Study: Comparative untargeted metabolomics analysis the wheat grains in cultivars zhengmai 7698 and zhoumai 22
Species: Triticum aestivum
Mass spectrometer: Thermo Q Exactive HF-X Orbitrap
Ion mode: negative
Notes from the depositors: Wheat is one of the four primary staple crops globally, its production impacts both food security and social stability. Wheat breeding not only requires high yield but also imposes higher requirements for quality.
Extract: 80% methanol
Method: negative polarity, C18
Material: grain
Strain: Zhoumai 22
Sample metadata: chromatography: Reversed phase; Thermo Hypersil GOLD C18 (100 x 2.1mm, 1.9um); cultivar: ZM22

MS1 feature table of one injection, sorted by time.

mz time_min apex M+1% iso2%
141.0184 3.58 1.8e6 - -
143.0340 3.61 4.7e6 7 -
132.8669 3.68 3.9e6 - -
137.0234 3.71 3.1e6 - -
205.0350 3.71 3.4e6 - -
141.0184 3.77 1.7e6 - -
137.0234 3.82 3.1e6 - -
178.9771 3.82 3.1e6 - -
141.0184 3.85 1.8e6 - -
132.8668 3.91 3.9e6 - -
132.8668 3.98 3.8e6 - -
206.9723 3.98 2.2e6 - -
132.8668 4.00 3.9e6 - -
134.8644 4.06 4.4e6 - -
136.8620 4.06 1.3e6 - -
282.0845 4.07 7.3e6 10 2
132.8669 4.07 4.1e6 - -
207.9308 4.07 1.7e6 - -
267.0735 4.10 2.1e6 - -
141.0184 4.15 1.7e6 - -
132.8668 4.17 4.2e6 - -
137.0234 4.18 3.0e6 - -
661.1842 4.18 1.9e6 30 -
141.0184 4.21 1.5e6 - -
182.0453 4.25 6.2e6 - -
138.0551 4.25 1.9e6 8 -
141.0184 4.31 1.6e6 - -
141.0184 4.34 1.5e6 - -
141.0184 4.45 1.5e6 - -
158.9778 4.47 2.5e6 - -
198.9359 4.48 5.2e6 - -
132.8669 4.49 3.9e6 - -
146.9603 4.50 1.8e6 - -
235.9260 4.51 3.3e6 - -
141.0184 4.51 1.4e6 - -
164.9265 4.57 1.5e6 - -
344.0988 4.59 1.3e6 13 -
137.0234 4.61 3.3e6 - -
347.0985 4.61 2.1e6 14 -
411.0605 4.62 3.4e6 16 -
334.0770 4.62 2.2e6 - -
180.9726 4.63 4.2e6 4 -
215.0559 4.64 1.3e6 - -
645.1892 4.65 3.5e6 31 -
205.0350 4.65 2.0e6 8 -
137.0234 4.67 3.8e6 9 -
207.0771 4.67 2.2e6 10 -
325.1074 4.67 2.2e6 14 -
142.0500 4.68 6.6e6 6 -
257.0779 4.68 2.3e6 13 -
263.0174 4.68 1.4e6 - -
153.0548 4.68 1.4e6 - -
144.0656 4.69 5.3e6 6 -
241.0353 4.69 2.6e6 11 -
641.1936 4.69 2.1e6 29 -
153.0186 4.69 1.6e6 - -
147.0653 4.70 3.7e6 7 -
157.0109 4.70 1.6e6 - -
315.0724 4.70 1.4e6 14 -
345.0497 4.71 2.8e6 15 -
144.0445 4.73 8.4e6 - -
309.1199 4.73 5.2e6 - -
350.0881 4.73 4.1e6 21 -
204.0872 4.74 4.9e6 9 -
833.2577 4.75 2.7e6 40 -
1251.4031 4.76 9.9e6 56 23
739.1922 4.76 9.7e6 30 10
265.0929 4.76 7.5e6 12 -
283.0683 4.76 5.3e6 11 -
709.1522 4.76 5.0e6 31 10
683.1574 4.76 4.9e6 33 30
459.1721 4.76 4.0e6 - -
1273.3847 4.76 3.7e6 56 28
715.2293 4.76 2.7e6 32 -
755.1579 4.76 2.6e6 28 -
891.2987 4.76 2.5e6 48 -
301.0928 4.76 2.3e6 18 -
624.9128 4.76 2.2e6 137 -
715.1675 4.76 2.0e6 40 -
724.1167 4.76 1.9e6 42 -
723.1683 4.76 1.8e6 - -
625.5006 4.76 1.7e6 - -
855.2385 4.76 1.7e6 34 -
141.0182 4.76 1.5e6 - -
331.0670 4.77 9.4e6 16 -
761.1737 4.77 9.3e6 30 9
267.0734 4.77 5.5e6 12 -
131.0339 4.77 4.4e6 - -
679.1178 4.77 2.9e6 27 12
128.0342 4.77 2.2e6 - -
404.0656 4.77 2.2e6 20 -
151.0251 4.77 2.0e6 - -
777.1399 4.77 1.9e6 28 -
333.0807 4.77 1.7e6 - -
829.1615 4.77 1.6e6 40 -
688.1949 4.78 1.5e6 34 -
417.1402 4.79 4.3e6 20 -
128.9585 4.79 2.2e6 - -
223.0644 4.79 1.9e6 - -
509.1511 4.80 6.0e6 23 7
691.1861 4.80 4.8e6 28 -
531.1336 4.80 3.4e6 23 -
499.1227 4.80 2.4e6 18 29
405.1403 4.80 2.0e6 20 -
387.1297 4.80 1.7e6 - -
1281.4133 4.80 1.6e6 - -
232.0823 4.80 1.4e6 - -
677.1906 4.80 1.4e6 31 -
413.1665 4.81 4.1e6 19 -
115.0389 4.81 2.1e6 - -
791.1855 4.81 1.7e6 - -
332.1463 4.81 1.6e6 - -
345.0938 4.82 7.2e6 15 -
173.0448 4.82 3.8e6 10 -
377.1092 4.82 3.1e6 16 -
359.1097 4.82 2.1e6 15 -
385.1169 4.82 2.0e6 15 -
493.1565 4.83 4.7e6 22 -
449.1422 4.83 1.4e6 - -
137.0234 4.84 3.8e6 - -
173.0812 4.84 2.9e6 - -
397.1353 4.86 5.9e6 17 -
439.1823 4.86 4.2e6 23 -
249.0615 4.86 2.2e6 - -
170.0451 4.86 1.4e6 - -
440.0813 4.87 5.5e6 18 -
485.1878 4.87 5.4e6 20 -
296.0998 4.87 1.6e6 - -
323.1349 4.89 8.3e6 15 -
355.0763 4.89 1.7e6 - -
331.1150 4.89 1.4e6 - -
341.0911 4.90 9.0e6 13 -
277.0598 4.90 4.5e6 10 31
175.0605 4.90 4.4e6 8 -
144.9909 4.90 2.7e6 - -
225.0403 4.90 2.1e6 - -
317.0858 4.90 1.8e6 - -
363.0912 4.91 8.3e6 13 -
122.0236 4.91 1.8e6 - -
222.0769 4.92 1.7e6 - -
160.9759 4.92 1.4e6 - -
335.1351 4.94 3.3e6 16 -
242.9434 4.94 2.3e6 - -
117.0546 4.94 2.1e6 - -
343.1036 4.94 1.8e6 - -
165.0550 4.95 2.9e6 - -
225.0879 4.96 2.9e6 - -
367.1248 4.97 6.4e6 16 10
282.9897 4.97 3.8e6 - -
327.1121 4.97 2.5e6 15 -
352.0889 4.97 2.2e6 - -
331.1037 4.98 4.5e6 14 -
212.0561 4.98 2.1e6 - -
245.1143 4.98 1.7e6 - -
491.1412 4.99 4.2e6 21 -
395.0655 4.99 3.1e6 18 -
769.2416 5.00 3.3e6 34 11
396.1270 5.00 1.4e6 - -
300.0467 5.00 1.3e6 - -
351.1306 5.00 1.3e6 - -
294.0299 5.01 2.9e6 - -
167.0343 5.01 2.3e6 - -
431.1559 5.01 2.1e6 - -
147.0442 5.01 1.7e6 - -
300.1103 5.02 7.9e6 15 -
343.1159 5.02 7.2e6 16 -
329.0881 5.02 3.7e6 15 -
521.1515 5.02 3.0e6 23 -
494.1416 5.02 2.6e6 22 -
389.1219 5.02 2.2e6 - -
365.0981 5.02 2.0e6 - -
322.0925 5.02 1.7e6 - -
120.9954 5.02 1.3e6 - -
385.0826 5.03 6.0e6 15 -
407.0647 5.03 1.6e6 - -
419.1683 5.03 1.4e6 - -
196.0611 5.04 3.8e6 - -
219.0773 5.04 1.3e6 - -
382.1006 5.05 5.4e6 15 -
448.1438 5.05 5.1e6 19 -
441.1617 5.05 2.4e6 - -
357.0896 5.05 2.1e6 - -
354.0784 5.06 3.2e6 - -
629.1704 5.06 1.7e6 33 -
302.0560 5.06 1.6e6 - -
146.0813 5.07 9.6e6 6 -
666.1900 5.07 6.6e6 29 -
359.0657 5.07 4.9e6 13 -
472.1455 5.07 4.4e6 23 -
459.1965 5.07 3.6e6 21 -
403.1250 5.07 2.9e6 - -
523.2929 5.07 2.9e6 32 -
276.0621 5.07 2.5e6 - -
240.0852 5.07 2.4e6 - -
169.0086 5.07 1.6e6 - -
308.0727 5.07 1.5e6 - -
675.1762 5.07 1.4e6 33 -
437.2145 5.07 1.3e6 - -
153.0186 5.08 6.4e6 7 -
398.1094 5.08 1.6e6 - -
